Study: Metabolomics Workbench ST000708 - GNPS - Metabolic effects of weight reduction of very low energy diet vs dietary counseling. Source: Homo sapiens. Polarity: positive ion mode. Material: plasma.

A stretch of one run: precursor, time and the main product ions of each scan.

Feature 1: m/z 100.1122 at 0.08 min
55.0547 (999), 83.0826 (776), 100.1083 (773), 58.0662 (52), 53.0386 (46)

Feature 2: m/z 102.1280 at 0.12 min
60.0448 (999), 60.0799 (131)

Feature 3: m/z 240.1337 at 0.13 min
240.1330 (999), 127.0844 (914), 85.0395 (249), 149.0241 (198), 85.0471 (161), 198.0840 (160), 180.9732 (65), 112.9369 (52)

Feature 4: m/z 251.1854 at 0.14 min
149.0219 (999), 177.0519 (304), 121.0301 (74), 205.0888 (70), 233.1201 (62), 130.9999 (56), 149.0499 (49)

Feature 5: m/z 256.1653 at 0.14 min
163.0742 (999), 239.1363 (912), 154.9763 (672), 113.9519 (471), 105.0345 (357), 127.0852 (313), 214.1596 (195), 113.9845 (154), 196.0046 (135), 84.0924 (112), 195.9485 (93), 59.0508 (91), 85.0402 (85), 59.0626 (57)

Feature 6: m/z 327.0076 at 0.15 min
98.9850 (999), 327.0034 (618), 174.9894 (535), 250.9978 (440), 233.0350 (131), 215.0233 (97), 152.0610 (79), 251.0516 (47)

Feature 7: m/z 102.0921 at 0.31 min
60.0450 (999), 102.0888 (658), 60.0818 (95)

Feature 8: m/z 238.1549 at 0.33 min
238.1519 (999), 221.1535 (308), 182.0979 (280), 221.1468 (231), 154.0959 (193), 137.0303 (182), 193.1579 (108), 84.0798 (95), 84.0889 (95), 151.0728 (64), 112.0462 (55)

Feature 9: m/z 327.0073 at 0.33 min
327.0032 (999), 98.9841 (955), 318.1935 (950), 133.0856 (449), 250.9918 (328), 174.9911 (314), 89.0611 (274), 251.0034 (234), 155.0981 (207), 73.0279 (126), 177.1117 (123), 215.0445 (81), 175.0061 (73), 77.0376 (73)

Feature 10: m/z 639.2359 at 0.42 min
541.2610 (999), 579.2153 (365), 639.2379 (115)

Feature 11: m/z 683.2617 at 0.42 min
585.2845 (999), 623.2393 (217)

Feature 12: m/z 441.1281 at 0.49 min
441.1303 (999), 378.8316 (24), 380.9774 (12), 380.9099 (6)

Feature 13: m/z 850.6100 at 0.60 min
475.3607 (999), 376.2578 (124), 850.6086 (118)

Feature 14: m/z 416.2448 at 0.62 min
119.0850 (999), 120.0882 (556), 136.0843 (52), 135.0789 (51)

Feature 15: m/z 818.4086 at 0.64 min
415.2102 (999), 432.2332 (525), 818.4121 (495), 387.1864 (304), 119.0856 (122), 404.2002 (72), 281.1341 (41), 404.2322 (41), 295.1110 (40)

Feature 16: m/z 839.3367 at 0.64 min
453.1656 (999), 464.3672 (298), 463.3616 (241), 425.1359 (187), 839.3345 (111)

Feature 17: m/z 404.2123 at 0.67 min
387.1905 (999), 331.1295 (687), 175.0144 (197), 404.2164 (89), 275.0659 (67), 105.0697 (44)

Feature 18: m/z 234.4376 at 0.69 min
217.1075 (999), 173.0790 (479), 155.0724 (428), 86.0980 (338), 113.9484 (277), 166.0775 (103), 131.9645 (69), 111.0432 (63), 174.0170 (53)

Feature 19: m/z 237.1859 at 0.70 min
237.1859 (999), 86.0973 (281), 87.1011 (237), 98.9752 (57), 88.1032 (43), 159.0311 (31), 163.0439 (24), 58.0698 (24), 158.9892 (20), 149.0336 (17), 135.1001 (15), 176.9757 (14), 98.9921 (12)

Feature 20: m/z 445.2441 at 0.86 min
220.9729 (999), 202.9607 (978), 59.0630 (756), 333.0998 (748), 386.2425 (244), 384.9479 (232), 202.9849 (230), 315.0721 (215), 102.1303 (190), 428.3012 (167), 341.0104 (128), 385.2290 (113), 235.1319 (88), 436.7817 (72)

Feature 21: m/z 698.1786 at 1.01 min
638.1516 (999), 698.1779 (387), 594.1652 (149), 521.1399 (113), 656.1686 (43)

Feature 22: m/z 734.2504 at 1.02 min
616.1760 (999), 674.2286 (199), 734.2477 (117), 638.1522 (90), 674.1849 (55)

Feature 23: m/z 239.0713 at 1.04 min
163.0745 (999), 170.0793 (822), 128.0392 (620), 105.0354 (609), 169.1022 (570), 127.0486 (556), 77.0386 (481), 197.0860 (461), 197.1010 (461), 197.1370 (461), 84.0819 (445), 155.0428 (307), 114.0367 (234), 154.0818 (204)

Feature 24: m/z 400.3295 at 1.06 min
400.3312 (999), 88.1117 (312), 85.0294 (52), 300.1593 (33), 341.2603 (29), 87.0334 (23), 256.1607 (20), 337.1907 (14), 219.9085 (14)

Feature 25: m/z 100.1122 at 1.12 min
55.0572 (999), 100.1133 (961), 83.0867 (824), 58.0688 (47)

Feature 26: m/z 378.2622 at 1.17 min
100.1133 (999), 257.9661 (959), 256.9698 (716), 378.2581 (588), 88.1137 (565), 279.1002 (220), 83.0850 (150), 318.0314 (117), 256.9565 (106), 255.9834 (105), 55.0590 (49)

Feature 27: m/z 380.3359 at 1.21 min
380.3310 (999), 102.1294 (229), 259.9467 (165), 279.0930 (141), 98.9776 (48), 93.0685 (47), 279.1552 (40), 251.0439 (38), 195.1197 (34), 84.0819 (33), 172.9497 (32), 89.1177 (23), 112.9205 (13), 88.1126 (11)

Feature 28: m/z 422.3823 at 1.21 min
422.3817 (999), 88.1130 (952), 349.0970 (329), 405.1526 (321), 349.1108 (238), 293.0289 (173), 175.0132 (171), 405.1714 (102), 349.0790 (81), 149.0215 (55), 405.3241 (45)

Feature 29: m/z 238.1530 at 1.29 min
238.1506 (999), 137.0972 (162), 154.0973 (155), 221.1599 (124), 84.0814 (102), 196.1107 (78), 196.1483 (78), 112.0529 (59), 98.9761 (55), 87.0458 (52), 151.1005 (34)

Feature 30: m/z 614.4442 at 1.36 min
614.4445 (999), 555.1611 (641), 227.2021 (416), 496.1474 (179), 597.4233 (163), 495.1232 (46), 569.1729 (39), 612.2286 (30), 133.0843 (28), 359.2827 (26), 496.1672 (26)

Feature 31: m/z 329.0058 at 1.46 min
98.9849 (999), 329.0040 (943), 176.9896 (315), 252.9911 (244), 174.9877 (183), 175.0012 (183), 253.0082 (122), 251.0103 (101), 109.1184 (53)

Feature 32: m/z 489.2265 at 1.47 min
489.2250 (999), 392.3364 (323), 105.0688 (240), 369.1622 (163), 429.1903 (148), 429.1405 (134), 409.3723 (103), 249.1165 (80), 341.1208 (63), 387.1743 (60), 341.1381 (50), 267.1737 (50), 249.1025 (48), 119.0477 (22)

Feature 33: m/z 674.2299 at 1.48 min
614.1756 (999), 616.1743 (480), 674.2267 (129), 555.1729 (43)

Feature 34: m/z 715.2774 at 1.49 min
616.1753 (999), 655.1268 (251), 715.2805 (122), 557.1607 (73), 614.1823 (54)

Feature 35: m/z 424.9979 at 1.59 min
320.9308 (999), 321.0206 (832), 425.0002 (766), 172.9831 (367), 157.9101 (234), 244.9180 (145), 215.0241 (136)

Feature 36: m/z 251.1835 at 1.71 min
149.0236 (999), 251.1849 (186), 177.0530 (158), 121.0294 (68), 209.0898 (47)

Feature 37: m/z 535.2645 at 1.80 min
535.2650 (999), 414.9524 (304), 59.0626 (178), 256.9596 (134), 475.3079 (66), 419.2244 (47), 363.1799 (36), 475.2660 (33), 119.0848 (32), 518.2412 (29), 352.9252 (29), 363.1640 (27), 263.1407 (25), 447.1808 (21)

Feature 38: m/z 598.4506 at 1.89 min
598.4496 (999), 255.2305 (702), 511.3559 (180), 581.4255 (175), 435.2394 (70)

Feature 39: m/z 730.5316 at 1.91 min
730.5271 (999), 255.2307 (268), 643.4679 (105), 713.5270 (68), 713.4938 (61), 532.3322 (55), 473.2618 (52), 643.4390 (42), 670.2597 (40), 255.2547 (37), 643.4171 (32), 713.4547 (20), 648.2468 (19), 451.2150 (16)

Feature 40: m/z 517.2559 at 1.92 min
517.2522 (999), 458.2942 (724), 119.0873 (367), 458.2753 (265), 105.0686 (233), 328.2933 (165), 414.2581 (139), 161.0160 (87), 131.0080 (78), 101.1043 (69), 119.0798 (50), 105.1062 (47), 104.1073 (46)

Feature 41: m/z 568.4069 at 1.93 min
510.3542 (999), 568.4075 (126), 184.0731 (122), 492.3456 (72)

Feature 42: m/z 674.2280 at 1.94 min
614.1743 (999), 616.1707 (899), 674.2261 (196), 557.1548 (68), 614.3224 (54), 555.1672 (45)

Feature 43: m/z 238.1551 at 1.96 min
238.1525 (999), 221.1492 (695), 196.1432 (337), 84.0777 (267), 137.0248 (166), 98.9736 (141), 210.1653 (123), 155.1228 (106), 154.0980 (105), 137.0405 (99), 160.0402 (72), 85.0418 (52), 83.0607 (52)

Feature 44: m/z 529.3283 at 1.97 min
529.3273 (999), 492.3445 (159), 104.1082 (95), 499.7880 (50), 327.2901 (47), 445.2015 (38), 492.2814 (24), 345.9984 (19), 316.9435 (19), 162.9465 (17), 489.2294 (14), 240.0944 (14), 490.7858 (13), 124.9984 (13)

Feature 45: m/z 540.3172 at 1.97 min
540.3173 (999), 203.0162 (234), 104.1072 (165), 532.3459 (142), 531.1580 (142), 319.1984 (110), 294.9040 (106), 282.8953 (35)

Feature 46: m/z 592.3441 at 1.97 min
592.3459 (999), 532.3345 (302), 476.3056 (166), 104.1081 (149), 102.1292 (94), 493.2403 (51), 437.1787 (39), 221.0080 (27), 540.3223 (21), 230.0070 (14)

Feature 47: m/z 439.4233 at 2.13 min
422.3606 (999), 88.1139 (834), 239.1482 (376), 214.9570 (223), 240.1545 (188), 376.3160 (177), 133.0851 (140), 98.9834 (121), 379.2226 (118), 352.3187 (57), 319.2015 (54), 319.2292 (54)

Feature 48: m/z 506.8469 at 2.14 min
506.8459 (999), 434.1595 (214), 433.1459 (197), 498.3377 (164), 124.9984 (142), 490.2132 (130), 428.2537 (122), 257.0704 (94), 133.0819 (90), 141.1613 (82), 389.1663 (77), 89.0580 (69), 309.2082 (69), 273.2451 (65)

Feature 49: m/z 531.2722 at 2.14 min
531.2682 (999), 119.0855 (373), 411.1692 (116), 133.0634 (77), 385.0207 (56), 397.2029 (38), 91.0559 (36), 307.1121 (34), 304.8949 (33)

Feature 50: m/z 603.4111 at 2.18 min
594.9020 (999), 603.4120 (458), 595.3998 (157), 477.2102 (43), 433.1799 (42)

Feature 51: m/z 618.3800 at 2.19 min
618.3793 (999), 559.1633 (425), 88.1130 (180), 500.1561 (82), 498.2354 (51), 454.2477 (50), 558.1615 (42), 531.2606 (38), 557.1678 (36), 531.2738 (28), 558.4492 (22)

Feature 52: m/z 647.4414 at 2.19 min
638.9282 (999), 647.4354 (540), 639.4241 (156), 630.4070 (57), 124.9989 (46), 548.3118 (43)

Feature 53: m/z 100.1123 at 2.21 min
55.0577 (999), 100.1134 (990), 83.0869 (863), 53.0435 (52)

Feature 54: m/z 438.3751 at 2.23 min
421.3458 (999), 378.1996 (875), 438.3768 (826), 239.1488 (314), 89.0607 (99), 133.0870 (93), 377.1917 (88), 296.1985 (66), 295.1913 (61), 177.1170 (49)

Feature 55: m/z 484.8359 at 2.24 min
484.8319 (999), 476.3230 (344), 406.2459 (140), 124.9993 (97), 89.0646 (95), 133.0842 (85), 345.1357 (59), 433.1834 (52), 71.0864 (46), 177.1064 (42), 57.0741 (38), 257.0791 (30), 169.0180 (25), 169.0299 (16)

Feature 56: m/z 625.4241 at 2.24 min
616.9135 (999), 625.4260 (552), 617.4176 (126), 608.4000 (69), 614.9401 (45)

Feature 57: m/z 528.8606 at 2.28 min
528.8560 (999), 169.0249 (189), 151.0216 (84), 89.0578 (81), 133.0864 (40), 301.1047 (30)

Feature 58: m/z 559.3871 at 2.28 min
550.8751 (999), 559.3815 (225), 542.3525 (91), 472.2845 (73), 551.3826 (70), 477.2046 (68), 257.0802 (59), 433.1723 (56), 89.0590 (50), 439.2090 (44), 124.9985 (44)

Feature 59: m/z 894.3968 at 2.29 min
894.3932 (999), 638.1562 (854), 594.1627 (117), 521.1359 (57)

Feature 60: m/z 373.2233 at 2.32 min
271.9403 (999), 356.1088 (540), 295.2062 (491), 295.1900 (347), 356.2917 (254), 338.3182 (217), 355.2158 (159), 338.1822 (124), 338.2574 (124), 59.0665 (91), 332.1796 (61), 295.1671 (58), 270.2921 (55), 81.0679 (45)

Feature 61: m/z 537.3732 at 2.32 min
528.8596 (999), 537.3718 (390), 520.3461 (166), 529.3588 (125), 450.2672 (121), 477.2073 (55), 169.0243 (53), 89.0609 (47), 377.0918 (43), 433.1787 (42), 229.2151 (40)

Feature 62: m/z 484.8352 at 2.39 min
484.8330 (999), 476.3255 (247), 406.2440 (153), 265.1610 (84), 124.9980 (66), 57.0722 (59), 477.2065 (54), 85.0995 (51), 177.1062 (45), 185.1903 (43), 257.0744 (42), 309.1840 (37), 169.0261 (32), 89.0643 (32)

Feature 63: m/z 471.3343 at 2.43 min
462.8205 (999), 454.3085 (298), 471.3326 (253), 384.2305 (165), 389.1555 (90), 89.0607 (56), 463.3240 (55), 124.9997 (55), 133.0846 (45), 177.1116 (41), 451.1968 (41)

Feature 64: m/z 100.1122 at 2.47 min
55.0573 (999), 83.0875 (726), 100.1140 (717), 53.0431 (47)

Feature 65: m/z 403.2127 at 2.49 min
403.2097 (999), 321.2151 (109), 342.9511 (94), 236.9357 (62), 282.9724 (42), 280.9164 (25), 149.0174 (18), 298.9765 (17)

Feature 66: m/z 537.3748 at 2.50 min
528.8578 (999), 537.3725 (561), 479.1919 (174), 520.3463 (165), 504.1049 (97), 450.2838 (96), 451.1993 (92), 282.0468 (79), 450.2599 (69), 433.1429 (68), 164.0648 (58), 450.3138 (57), 89.0613 (55), 452.1547 (46)

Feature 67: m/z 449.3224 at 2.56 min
440.8067 (999), 449.3256 (936), 432.2913 (680), 85.1027 (131), 389.1556 (130), 441.3065 (115), 169.0286 (100), 362.2084 (83), 362.2299 (83), 89.0619 (77), 292.1388 (75), 287.2000 (74), 221.1297 (65), 71.0862 (65)

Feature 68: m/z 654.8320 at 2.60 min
638.3057 (999), 637.3041 (583), 582.2445 (301), 581.2419 (293), 525.1772 (96), 526.1826 (66)

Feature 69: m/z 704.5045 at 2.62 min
687.4755 (999), 704.5059 (177), 644.3101 (129)

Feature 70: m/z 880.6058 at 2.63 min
863.5846 (999), 880.6187 (494), 863.5557 (351), 659.2806 (123), 820.2314 (91), 820.2999 (91), 503.2856 (72), 820.2628 (46)

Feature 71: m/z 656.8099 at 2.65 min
637.3021 (999), 639.3093 (752), 640.3136 (445), 581.2383 (404), 583.2465 (331), 656.8051 (250), 654.3302 (157), 584.2481 (132), 525.1800 (81), 638.3046 (75), 582.2435 (67), 527.1832 (60), 337.0230 (41)

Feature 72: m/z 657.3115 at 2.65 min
640.3124 (999), 584.2505 (250), 638.3021 (198), 637.3051 (161), 583.2468 (89), 581.2383 (71), 527.1870 (43)

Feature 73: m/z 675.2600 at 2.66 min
675.2573 (999), 615.1789 (153), 616.1756 (29), 617.1661 (24), 617.1868 (11), 614.1976 (10), 614.1758 (9)

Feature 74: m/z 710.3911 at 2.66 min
710.3902 (999), 637.2985 (313), 650.1355 (249), 581.2397 (123), 74.0979 (86), 525.1835 (28), 393.0705 (26), 708.1663 (20), 650.1812 (17), 469.1203 (16), 337.0226 (15)

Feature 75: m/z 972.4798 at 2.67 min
637.3022 (999), 654.3295 (263), 972.4750 (182), 581.2404 (180), 638.3059 (111)

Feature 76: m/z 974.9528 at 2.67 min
637.3015 (999), 659.2804 (948), 974.9523 (545), 654.3318 (179), 581.2410 (154), 638.3041 (131), 660.2846 (84), 639.3145 (62)

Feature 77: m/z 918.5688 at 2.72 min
637.3001 (999), 918.5719 (661), 581.2406 (281), 525.1758 (43)

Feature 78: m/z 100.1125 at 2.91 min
55.0574 (999), 100.1133 (865), 83.0874 (768)

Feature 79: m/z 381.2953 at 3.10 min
381.2961 (999), 172.9413 (172), 260.9583 (151), 214.9888 (71), 261.0262 (58), 154.9324 (44), 321.0170 (37), 321.1910 (33), 321.2491 (32), 200.9708 (29), 216.9374 (27), 321.0470 (27), 364.3097 (26), 258.9440 (25)

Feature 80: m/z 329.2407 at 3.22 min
329.2405 (999), 98.9840 (341), 174.9925 (142), 252.9908 (120), 176.9865 (74), 251.0029 (64), 270.1416 (28), 269.1890 (28), 80.9726 (26), 250.9871 (20)

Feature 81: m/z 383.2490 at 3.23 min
323.2242 (999), 383.2540 (430)

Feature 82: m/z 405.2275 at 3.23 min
405.2232 (999), 327.2927 (155), 345.2998 (120), 323.2328 (116), 323.2134 (58), 253.2466 (51), 345.3159 (40)

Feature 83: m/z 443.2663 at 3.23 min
323.2236 (999), 309.2096 (348), 443.2670 (329), 383.2455 (231)

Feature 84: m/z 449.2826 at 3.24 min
367.2833 (999), 449.2786 (573), 389.2624 (415), 315.2287 (179), 59.0634 (108), 366.1334 (81), 137.0182 (50), 104.9948 (43), 405.3312 (43)

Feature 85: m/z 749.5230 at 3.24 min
689.4943 (999), 749.5147 (556), 629.4790 (486), 465.2459 (286), 615.4611 (168), 391.2166 (46), 405.2344 (43), 689.5659 (42)

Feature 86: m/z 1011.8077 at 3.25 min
1011.8062 (999), 667.5168 (921), 727.5402 (137), 309.2112 (69)

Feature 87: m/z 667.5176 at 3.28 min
667.5164 (999), 607.4908 (406), 323.2237 (381), 309.2086 (193), 383.2486 (45)

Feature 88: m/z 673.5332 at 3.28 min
329.2420 (999), 673.5296 (746), 613.5031 (521), 367.2805 (208), 389.2669 (73), 389.2498 (42)

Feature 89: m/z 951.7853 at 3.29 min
667.5196 (999), 667.5490 (169), 951.7897 (159), 607.4906 (158), 323.2346 (101), 934.5717 (73), 891.7448 (68), 309.2061 (66), 618.3426 (57)

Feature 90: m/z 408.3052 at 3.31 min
149.0234 (999), 391.2837 (311), 250.1773 (274), 221.1759 (221), 121.0337 (145), 279.1509 (137), 167.0367 (117), 373.2052 (70), 362.2964 (69), 164.1082 (58), 206.1488 (52), 362.3125 (52), 362.3246 (52), 250.1900 (43)

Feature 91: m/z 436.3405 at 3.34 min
149.0254 (999), 391.2865 (545), 271.9841 (440), 167.0326 (276), 335.1186 (195), 419.2166 (164), 419.2975 (164), 279.1665 (149), 419.3120 (109), 213.9517 (65), 100.1142 (53)
